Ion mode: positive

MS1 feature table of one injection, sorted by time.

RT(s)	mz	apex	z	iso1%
1025	443.321	3.4e1	-	-
1025	482.463	3.2e1	-	-
1025	747.731	3.0e1	-	-
1026	635.611	7.6e1	-	-
1026	581.566	7.5e1	-	-
1026	600.531	6.9e1	-	-
1026	655.585	5.3e1	-	-
1026	393.287	4.3e1	-	-
1026	528.529	3.9e1	-	-
1026	509.474	3.2e1	-	-
1026	401.922	3.2e1	-	-
1026	666.660	7.7e1	-	-
1026	686.628	6.8e1	-	-
1026	690.677	6.4e1	-	-
1026	642.575	6.1e1	-	-
1026	665.656	5.3e1	-	-
1026	720.707	4.6e1	-	-
1026	572.495	4.5e1	-	-
1026	724.665	4.3e1	-	-
1026	726.648	4.1e1	-	-
1026	575.397	2.9e1	-	-
1026	500.505	2.8e1	-	-
1026	741.851	2.0e1	-	-
1027	644.596	8.4e1	-	-
1027	688.655	7.6e1	-	-
1027	510.486	6.6e1	-	-
1027	512.505	6.3e1	-	-
1027	532.471	5.0e1	-	-
1027	549.510	4.6e1	-	-
1027	699.618	3.8e1	-	-
1027	652.644	8.2e1	1	57
1027	704.676	6.7e1	-	-
1027	601.526	6.7e1	-	-
1027	629.555	5.6e1	-	-
1027	714.652	4.2e1	-	-
1027	544.479	4.2e1	-	-
1027	802.775	3.7e1	-	-
1027	732.737	3.3e1	-	-
1027	870.749	2.4e1	-	-
1027	907.739	2.3e1	-	-
1027	385.284	2.1e1	-	-
1028	609.595	8.2e1	-	-
1028	649.626	7.6e1	-	-
1028	560.499	6.8e1	-	-
1028	587.509	5.7e1	-	-
1028	546.494	5.2e1	-	-
1028	547.482	5.1e1	-	-
1028	702.840	4.3e1	-	-
1028	129.985	4.1e1	-	-
1028	633.595	8.2e1	-	-
1028	623.609	7.8e1	-	-
1028	615.543	6.2e1	-	-
1028	700.647	6.0e1	-	-
1028	496.479	5.3e1	-	-
1028	557.459	3.9e1	-	-
1028	480.435	3.2e1	-	-
1028	502.429	1.9e1	-	-
1029	560.507	6.7e1	-	-
1029	661.618	6.7e1	-	-
1029	656.582	6.4e1	-	-
1029	670.603	6.4e1	-	-
1029	533.464	5.2e1	-	-
1029	555.553	4.5e1	-	-
1029	689.648	4.3e1	-	-
1029	654.557	4.0e1	-	-
1029	744.716	3.8e1	-	-
1029	504.440	2.5e1	-	-
1029	537.890	2.3e1	-	-
1029	784.743	1.8e1	-	-
1029	796.572	1.7e1	-	-
1029	522.490	6.5e1	-	-
1029	443.326	4.2e1	-	-
1029	519.452	3.7e1	-	-
1029	469.915	3.6e1	-	-
1029	401.931	3.1e1	-	-
1029	938.747	1.9e1	-	-
1030	549.499	6.0e1	-	-
1030	586.516	5.9e1	-	-
1030	525.507	4.4e1	-	-
1030	708.496	3.6e1	-	-
1030	485.351	2.3e1	-	-
1030	1042.796	2.3e1	-	-
1030	464.401	2.2e1	-	-
1030	977.739	1.7e1	-	-
1030	637.616	7.8e1	-	-
1030	659.604	7.2e1	-	-
1030	628.572	6.6e1	-	-
1030	698.636	5.8e1	-	-
1030	639.645	5.1e1	-	-
1030	498.485	3.9e1	-	-
1030	482.448	3.5e1	-	-
1031	588.539	7.9e1	-	-
1031	623.598	7.8e1	-	-
1031	631.574	7.2e1	-	-
1031	534.483	7.2e1	-	-
1031	546.483	6.4e1	-	-
1031	906.779	6.4e1	-	-
1031	563.518	6.3e1	-	-
1031	708.674	5.8e1	-	-
1031	694.715	3.7e1	-	-
1031	466.423	3.3e1	-	-
1031	513.511	3.0e1	-	-
1031	452.408	2.2e1	-	-
1031	103.952	2.0e1	-	-
1031	470.467	1.9e1	-	-
1031	574.511	7.7e1	-	-
1031	617.554	7.2e1	-	-
1031	510.482	6.3e1	-	-
1031	539.523	5.3e1	-	-
1031	714.669	4.9e1	-	-
1031	710.657	4.3e1	-	-
1031	573.499	4.3e1	-	-
1031	514.505	3.2e1	-	-
1031	756.710	2.6e1	-	-
1031	516.438	2.2e1	-	-
1032	579.538	7.8e1	-	-
1032	540.531	7.7e1	-	-
1032	651.636	7.0e1	-	-
1032	677.650	6.2e1	-	-
1032	706.691	5.7e1	-	-
1032	157.079	5.2e1	-	-
1032	506.455	4.9e1	-	-
1032	532.467	4.6e1	-	-
1032	406.329	4.5e1	-	-
1032	838.810	4.3e1	-	-
1032	744.722	3.8e1	-	-
1032	605.878	3.1e1	-	-
1032	611.506	2.7e1	-	-
1032	870.735	2.2e1	-	-
1032	471.310	1.9e1	-	-
1032	672.620	8.2e1	-	-
1032	642.583	6.4e1	-	-
1032	518.454	4.8e1	-	-
1032	406.317	4.1e1	-	-
1032	752.717	3.0e1	-	-
1032	530.823	2.5e1	-	-
1032	107.968	1.7e1	-	-
1033	690.662	8.4e1	-	-
1033	522.486	8.1e1	1	41
1033	621.587	7.7e1	-	-
1033	666.665	7.7e1	-	-
1033	575.520	5.9e1	-	-
1033	702.849	5.1e1	-	-
1033	494.460	4.4e1	-	-
1033	530.462	3.8e1	-	-
1033	484.486	3.6e1	-	-
1033	619.432	3.5e1	-	-
1033	478.430	2.9e1	-	-
1033	727.671	1.7e1	-	-
1033	692.685	7.6e1	-	-
1033	498.885	5.9e1	-	-
1033	561.502	5.5e1	-	-
1033	671.608	5.1e1	-	-
1033	570.580	5.1e1	-	-
1033	716.673	5.1e1	-	-
1033	773.789	1.9e1	-	-
1034	362.919	8.1e1	-	-
1034	591.548	7.6e1	-	-
1034	422.324	7.2e1	-	-
1034	906.759	6.4e1	-	-
1034	634.862	5.7e1	-	-
1034	734.754	5.7e1	-	-
1034	700.660	5.4e1	-	-
1034	584.584	5.0e1	-	-
1034	511.484	3.4e1	-	-
1034	326.871	2.2e1	-	-
1035	265.959	8.5e1	-	-
1035	526.512	8.2e1	-	-
1035	565.532	7.0e1	-	-
1035	702.664	6.2e1	-	-
1035	520.474	5.4e1	-	-
1035	393.291	3.3e1	-	-
1035	526.520	7.2e1	-	-
1035	598.597	5.5e1	-	-
1035	547.485	3.9e1	-	-
1035	555.556	3.7e1	-	-
1035	492.443	3.0e1	-	-
1035	703.680	2.9e1	-	-
1035	681.686	2.7e1	-	-
1035	419.309	1.9e1	-	-
1036	671.595	5.7e1	-	-
1036	399.302	5.4e1	-	-
1036	629.552	5.1e1	-	-
1036	712.641	4.6e1	-	-
1036	726.655	3.6e1	-	-
1036	754.721	2.4e1	-	-
1036	357.255	1.8e1	-	-
1036	791.509	1.6e1	-	-
1036	548.494	7.9e1	-	-
1036	656.589	7.5e1	-	-
1036	1347.823	6.4e1	-	-
1036	671.587	4.4e1	-	-
1036	544.467	3.5e1	-	-
1036	778.533	3.3e1	-	-
1037	558.480	5.0e1	-	-
1037	728.683	4.8e1	-	-
1037	525.497	4.3e1	-	-
1037	795.579	4.1e1	-	-
1037	490.423	2.6e1	-	-
1037	585.591	2.1e1	-	-
1037	701.393	7.3e1	1	48
1037	487.353	4.7e1	-	-
1037	802.763	4.1e1	-	-
1037	722.509	3.2e1	-	-
1037	480.437	2.4e1	-	-
1037	476.405	1.5e1	-	-
1038	115.084	6.6e1	-	-
1038	443.326	5.4e1	-	-
1038	687.633	4.6e1	-	-
1038	681.456	4.1e1	-	-
1038	1084.742	4.1e1	-	-
1038	609.584	8.4e1	-	-
1038	621.592	8.1e1	-	-
1038	777.509	4.6e1	-	-
1038	537.899	2.9e1	-	-
1038	559.494	2.8e1	-	-
1038	513.504	2.3e1	-	-
1038	530.822	2.2e1	-	-
1039	684.616	6.4e1	-	-
1039	1083.748	3.4e1	-	-
1039	500.507	2.7e1	-	-
1039	597.481	2.4e1	-	-
1039	665.650	5.6e1	-	-
1039	498.487	5.1e1	-	-
1039	669.590	4.9e1	-	-
1039	685.644	4.8e1	-	-
1039	726.666	4.3e1	-	-
1039	752.721	3.0e1	-	-
1039	529.528	1.6e1	-	-
1040	642.576	7.1e1	-	-
1040	611.614	6.1e1	-	-
1040	770.826	6.0e1	-	-
1040	680.680	5.7e1	-	-
1040	572.498	4.8e1	-	-
1040	730.695	4.4e1	-	-
1040	527.520	3.3e1	-	-
1040	516.443	2.2e1	-	-
1040	540.529	8.2e1	1	51
1040	645.595	7.1e1	-	-
1040	589.530	6.4e1	-	-
1040	157.076	4.7e1	-	-
1040	469.917	4.7e1	-	-
1040	689.637	4.3e1	-	-
1040	570.571	4.1e1	-	-
1041	633.586	6.7e1	-	-
1041	534.482	6.5e1	-	-
1041	510.491	5.9e1	1	47
1041	734.742	5.4e1	-	-
1041	496.468	5.2e1	-	-
1041	539.517	4.9e1	-	-
1041	766.696	3.4e1	-	-
1041	521.479	3.4e1	-	-
1041	614.542	7.6e1	-	-
1041	617.555	7.0e1	-	-
1041	716.684	5.7e1	-	-
1041	537.501	5.0e1	-	-
1041	555.547	5.0e1	-	-
1041	480.449	3.1e1	-	-
1041	504.443	2.4e1	-	-
1041	879.717	2.2e1	-	-
1041	542.449	2.2e1	-	-
1041	341.254	2.1e1	-	-
1041	313.231	1.9e1	-	-
1041	493.444	1.7e1	-	-
1042	593.553	8.1e1	-	-
1042	603.543	7.5e1	-	-
1042	566.872	6.8e1	-	-
1042	702.672	6.2e1	-	-
1042	675.631	5.4e1	-	-
1042	556.557	5.2e1	-	-
1042	585.488	3.8e1	-	-
1042	355.275	2.9e1	-	-
1042	500.501	2.2e1	-	-
1042	504.436	2.2e1	-	-
1042	560.504	6.9e1	-	-
1042	643.574	5.9e1	-	-
1042	597.594	5.2e1	-	-
1042	586.515	4.9e1	-	-
1042	838.802	4.6e1	-	-
1042	519.448	2.9e1	-	-
1042	484.469	2.5e1	-	-
1043	605.560	8.5e1	-	-
1043	760.708	3.7e1	1	53
1043	713.635	3.6e1	-	-
1043	921.687	2.0e1	-	-
1043	666.656	7.9e1	-	-
1043	687.640	5.7e1	-	-
1043	703.652	4.8e1	-	-
1043	506.450	4.1e1	-	-
1043	518.452	3.7e1	-	-
1043	685.629	3.6e1	-	-
1043	533.470	3.4e1	-	-
1043	537.906	2.8e1	-	-
1043	583.855	1.9e1	-	-
1044	649.627	8.0e1	-	-
1044	498.888	7.3e1	-	-
1044	591.542	7.1e1	-	-
1044	665.640	6.1e1	-	-
1044	802.764	5.3e1	-	-
1044	694.681	5.2e1	-	-
1044	573.499	3.6e1	-	-
1044	406.328	3.5e1	-	-
1044	528.537	3.1e1	-	-
1044	796.737	2.1e1	-	-
1044	1013.796	2.0e1	-	-
1044	102.087	1.7e1	-	-
1044	265.956	7.8e1	-	-
1044	692.690	7.4e1	-	-
1044	651.640	7.2e1	-	-
1044	677.658	6.1e1	-	-
1045	362.916	7.8e1	-	-
1045	688.650	7.5e1	-	-
1045	637.622	7.3e1	-	-
1045	625.622	5.1e1	-	-
1045	499.483	2.0e1	-	-
1045	588.525	8.4e1	-	-
1045	548.501	8.3e1	-	-
1045	686.632	7.8e1	-	-
1045	565.531	6.8e1	-	-
1045	506.460	4.3e1	-	-
1045	809.828	2.5e1	-	-
1046	577.535	7.5e1	-	-
1046	587.504	5.4e1	-	-
1046	698.646	5.1e1	-	-
1046	561.490	4.6e1	-	-
1046	674.633	8.0e1	-	-
1046	574.513	7.1e1	-	-
1046	338.334	7.0e1	-	-
1046	639.594	6.6e1	-	-
1046	534.481	6.0e1	-	-
1046	146.976	4.2e1	-	-
1046	399.302	3.3e1	-	-
1046	651.839	1.9e1	-	-
1047	563.519	7.1e1	-	-
1047	617.565	7.0e1	-	-
1047	583.586	5.4e1	-	-
1047	494.460	4.0e1	-	-
1047	713.654	2.7e1	-	-
1047	627.643	1.8e1	-	-
1047	647.604	8.1e1	-	-
1047	656.592	7.8e1	-	-
1047	702.662	6.9e1	1	57
1047	654.583	5.3e1	-	-
1047	838.813	4.8e1	-	-
1047	717.649	4.7e1	-	-
1047	732.702	4.1e1	-	-
1047	605.879	2.9e1	-	-
1047	684.192	2.6e1	-	-
1047	595.469	2.4e1	-	-
1047	495.442	2.3e1	-	-
1047	489.390	1.5e1	-	-
1048	638.634	8.4e1	-	-
1048	526.521	7.1e1	-	-
1048	600.520	6.7e1	-	-
1048	569.561	5.2e1	-	-
1048	906.773	5.2e1	-	-
1048	669.593	4.5e1	-	-
1048	535.498	3.8e1	-	-
1048	722.603	3.8e1	-	-
1048	726.654	3.6e1	-	-
1048	709.706	2.6e1	-	-
1048	880.723	1.9e1	-	-
1048	486.488	1.8e1	-	-
1048	589.527	6.5e1	-	-
1048	512.500	5.7e1	-	-
1048	696.627	5.4e1	-	-
1048	714.663	5.0e1	-	-
1048	549.506	4.9e1	-	-
1048	701.657	3.9e1	-	-
1048	584.492	3.8e1	-	-
1048	480.436	3.8e1	-	-
1048	544.467	3.6e1	-	-
1048	764.500	3.3e1	-	-
1048	796.582	1.7e1	-	-
1049	628.566	6.8e1	-	-
1049	520.464	6.4e1	-	-
1049	687.629	5.1e1	-	-
1049	573.492	4.8e1	-	-
1049	583.577	4.7e1	-	-
1049	626.642	3.8e1	-	-
1049	511.492	3.4e1	-	-
1049	708.740	3.2e1	-	-
1049	758.722	2.5e1	-	-
1049	1074.713	2.1e1	-	-
1049	414.272	1.5e1	-	-
1049	553.533	7.0e1	-	-
1049	699.626	5.0e1	-	-
1049	572.506	4.8e1	-	-
1049	746.720	3.6e1	-	-
1049	484.474	3.3e1	-	-
1049	727.685	3.1e1	-	-
1050	670.600	7.1e1	-	-
1050	686.641	7.0e1	-	-
1050	534.492	6.0e1	-	-
1050	555.551	4.5e1	-	-
1050	705.676	4.3e1	-	-
1050	469.921	4.2e1	-	-
1050	523.481	4.1e1	-	-
1050	740.678	3.7e1	-	-
1050	571.485	3.2e1	-	-
